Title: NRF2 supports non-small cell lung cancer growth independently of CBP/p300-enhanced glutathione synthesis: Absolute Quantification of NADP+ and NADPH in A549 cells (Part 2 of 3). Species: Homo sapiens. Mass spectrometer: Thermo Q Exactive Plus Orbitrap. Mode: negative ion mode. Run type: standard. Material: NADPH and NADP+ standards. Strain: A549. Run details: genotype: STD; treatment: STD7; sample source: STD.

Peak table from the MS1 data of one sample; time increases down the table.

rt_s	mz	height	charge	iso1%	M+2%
28	76.970	3.3e5	-	-	-
28	157.065	1.9e5	1	16	-
28	157.054	1.2e5	-	-	-
28	151.041	3.0e4	-	-	-
28	106.050	2.6e4	-	-	-
29	136.937	5.6e5	-	-	-
29	228.151	2.8e5	1	15	-
29	233.155	2.1e5	1	17	-
29	158.073	1.2e5	-	-	-
29	224.119	1.1e5	-	-	-
29	201.117	1.1e5	-	-	-
29	254.166	7.1e4	-	-	-
29	240.151	6.9e4	-	-	-
29	277.130	4.8e4	-	-	-
29	381.113	4.3e4	-	-	-
29	214.969	3.6e4	-	-	-
29	585.008	3.5e4	-	-	-
29	243.187	3.5e4	-	-	-
29	241.171	3.5e4	-	-	-
29	246.940	2.8e4	-	-	-
29	268.182	3.6e5	1	18	-
29	99.926	2.7e5	-	-	-
29	297.135	2.4e5	1	17	-
29	235.084	1.5e5	1	14	-
29	184.088	1.4e5	-	-	-
29	242.166	1.1e5	-	-	-
29	115.921	1.0e5	-	-	-
29	142.996	8.9e4	-	-	-
29	450.980	8.0e4	-	-	-
29	214.988	5.5e4	-	-	-
29	526.966	4.9e4	-	-	-
29	202.135	4.4e4	-	-	-
29	199.007	4.4e4	-	-	-
29	258.921	4.2e4	-	-	-
29	196.903	4.1e4	-	-	-
29	243.169	3.6e4	-	-	-
29	225.017	3.5e4	-	-	-
29	247.170	3.2e4	-	-	-
29	569.980	2.9e4	-	-	-
29	274.060	2.7e4	-	-	-
